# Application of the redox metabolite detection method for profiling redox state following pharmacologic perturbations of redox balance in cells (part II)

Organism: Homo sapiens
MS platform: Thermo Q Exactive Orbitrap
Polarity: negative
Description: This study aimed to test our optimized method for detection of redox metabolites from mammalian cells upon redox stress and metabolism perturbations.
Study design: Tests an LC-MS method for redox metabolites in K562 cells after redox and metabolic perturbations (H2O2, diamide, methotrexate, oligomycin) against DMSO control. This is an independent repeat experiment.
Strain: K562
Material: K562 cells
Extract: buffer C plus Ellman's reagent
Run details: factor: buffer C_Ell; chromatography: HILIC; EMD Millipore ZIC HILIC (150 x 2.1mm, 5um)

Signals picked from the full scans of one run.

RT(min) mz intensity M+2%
8.60 261.062 1.4e5 -
8.60 243.057 1.3e5 -
8.60 422.231 1.0e5 -
8.60 383.986 9.9e4 -
8.60 564.954 9.5e4 -
8.60 332.056 8.2e4 -
8.62 547.169 1.1e5 -
8.64 366.110 1.0e6 -
8.64 132.868 2.2e5 -
8.64 223.997 1.9e5 -
8.64 369.122 1.4e5 -
8.64 574.095 1.3e5 -
8.64 225.994 1.2e5 -
8.64 245.114 9.8e4 -
8.64 417.188 9.4e4 -
8.64 239.963 8.8e4 -
8.64 534.220 8.5e4 -
8.64 428.216 7.7e4 -
8.64 671.053 6.8e4 -
8.64 373.185 6.7e4 -
8.64 282.252 6.5e4 -
8.64 329.173 6.4e4 -
8.66 272.944 1.1e5 -
8.66 327.058 9.6e4 -
8.66 226.040 7.0e4 -
8.66 411.014 6.7e4 -
8.67 130.051 8.8e5 -
8.67 197.808 5.4e5 -
8.67 195.811 4.9e5 -
8.67 74.025 3.5e5 -
8.67 228.064 3.0e5 -
8.67 199.805 2.6e5 -
8.67 84.009 1.9e5 -
8.67 380.048 1.3e5 -
8.67 481.101 1.2e5 -
8.67 350.031 1.1e5 -
8.67 310.079 1.1e5 -
8.67 245.959 1.1e5 -
8.67 322.083 9.9e4 -
8.67 277.033 8.1e4 -
8.67 275.013 8.1e4 -
8.67 343.089 8.0e4 -
8.67 245.053 7.9e4 -
8.67 247.955 7.6e4 -
8.67 395.085 7.2e4 -
8.67 297.153 6.7e4 -
8.67 352.029 6.4e4 -
8.67 566.478 6.0e4 -
8.69 413.040 7.3e4 -
8.71 439.149 5.5e5 -
8.71 323.080 4.0e5 -
8.71 305.052 3.7e5 -
8.71 298.115 2.7e5 -
8.71 355.052 2.4e5 -
8.71 328.079 2.1e5 -
8.71 396.096 2.0e5 -
8.71 194.049 1.8e5 -
8.71 106.996 1.5e5 -
8.71 378.086 1.5e5 -
8.71 155.059 1.4e5 -
8.71 371.020 1.2e5 -
8.71 369.111 1.2e5 -
8.71 346.090 1.1e5 -
8.71 257.099 1.1e5 -
8.71 277.057 9.5e4 -
8.71 169.098 9.1e4 -
8.71 137.036 9.0e4 -
8.71 588.176 8.3e4 -
8.71 241.217 8.2e4 -
8.71 427.127 6.9e4 -
8.71 401.029 6.9e4 -
8.71 398.059 6.7e4 -
8.71 377.089 6.6e4 -
8.71 567.001 5.9e4 -
8.73 355.068 7.3e4 -
8.73 680.249 5.9e4 -
8.74 166.039 8.1e5 -
8.74 554.213 3.7e5 30
8.74 168.036 2.7e5 -
8.74 226.049 1.9e5 -
8.74 171.103 1.9e5 -
8.74 135.971 1.7e5 -
8.74 133.014 1.1e5 -
8.74 98.025 9.9e4 -
8.74 185.155 9.6e4 -
8.74 152.996 9.4e4 -
8.74 241.072 9.0e4 -
8.74 423.142 8.0e4 -
8.74 463.115 7.8e4 -
8.74 159.030 6.8e4 -
8.74 302.101 5.9e4 -
8.76 664.120 3.9e5 13
8.76 411.166 8.5e4 -
8.78 197.022 1.0e6 -
8.78 141.980 9.7e5 -
8.78 112.988 6.9e5 -
8.78 328.117 4.3e5 -
8.78 163.074 3.7e5 -
8.78 288.120 3.6e5 -
8.78 297.109 2.5e5 -
8.78 334.126 2.4e5 -
8.78 316.117 1.9e5 -
8.78 382.105 1.8e5 -
8.78 131.059 1.4e5 -
8.78 249.109 1.4e5 -
8.78 297.883 1.2e5 -
8.78 229.002 1.2e5 -
8.78 299.106 1.1e5 -
8.78 331.555 1.1e5 -
8.78 397.116 9.8e4 -
8.78 448.123 9.4e4 -
8.78 122.025 9.1e4 -
8.78 75.045 8.9e4 -
8.78 346.128 8.7e4 -
8.78 164.072 7.2e4 -
8.78 428.179 6.7e4 -
8.78 237.062 6.6e4 -
8.78 319.079 6.3e4 -
8.78 624.229 6.2e4 -
8.78 245.038 6.0e4 -
8.80 283.114 6.7e5 -
8.80 649.306 9.1e4 -
8.82 211.002 8.1e5 -
8.82 383.101 6.9e5 2
8.82 188.021 5.3e5 -
8.82 304.079 3.7e5 -
8.82 436.160 2.8e5 -
8.82 152.044 2.8e5 -
8.82 261.132 2.7e5 -
8.82 690.321 2.3e5 22
8.82 212.066 2.2e5 -
8.82 224.057 1.7e5 -
8.82 100.986 1.7e5 -
8.82 190.018 1.6e5 -
8.82 559.249 1.6e5 -
8.82 295.886 1.5e5 -
8.82 159.066 1.1e5 -
8.82 128.997 1.0e5 -
8.82 282.252 8.1e4 -
8.82 321.105 7.8e4 -
8.82 247.040 7.1e4 -
8.82 387.155 7.0e4 -
8.82 392.202 6.6e4 -
8.82 304.069 6.3e4 -
8.82 375.079 6.2e4 -
8.84 397.089 1.9e5 -
8.84 341.151 1.0e5 -
8.85 352.094 7.4e5 -
8.85 357.068 3.9e5 -
8.85 127.051 2.4e5 -
8.85 365.053 2.4e5 -
8.85 307.115 2.2e5 -
8.85 103.999 2.1e5 -
8.85 258.062 1.8e5 -
8.85 177.041 1.7e5 -
8.85 139.978 1.6e5 -
8.85 116.072 1.6e5 -
8.85 138.015 1.6e5 -
8.85 387.079 1.5e5 -
8.85 312.131 1.4e5 -
8.85 145.051 9.2e4 -
8.85 250.145 8.7e4 -
8.85 254.016 8.5e4 -
8.85 102.056 8.5e4 -
8.85 137.007 8.4e4 -
8.85 239.140 7.2e4 -
8.85 230.013 6.8e4 -
8.85 615.196 6.8e4 -
8.85 245.013 6.1e4 -
8.85 445.124 6.1e4 -
8.85 253.218 5.9e4 -
8.87 339.075 1.3e5 -
8.89 255.992 8.0e5 -
8.89 129.092 2.5e5 -
8.89 211.083 2.1e5 -
8.89 81.046 1.9e5 -
8.89 293.036 1.8e5 -
8.89 165.048 1.7e5 -
8.89 92.048 1.4e5 -
8.89 205.160 1.1e5 -
8.89 125.018 9.7e4 -
8.89 387.062 9.6e4 -
8.89 151.040 9.1e4 -
8.89 163.062 8.7e4 -
8.89 341.073 8.0e4 -
8.89 369.085 7.6e4 -
8.89 228.081 7.5e4 -
8.89 256.237 7.4e4 -
8.89 227.006 6.7e4 -
8.89 114.020 6.7e4 -
8.89 282.065 6.3e4 -
8.92 302.959 4.8e5 -
8.92 171.139 3.8e5 -
8.92 212.003 2.8e5 -
8.92 95.934 2.5e5 -
8.92 197.943 2.1e5 -
8.92 224.065 1.6e5 -
8.92 162.049 1.4e5 -
8.92 393.084 1.3e5 -
8.92 374.115 1.3e5 -
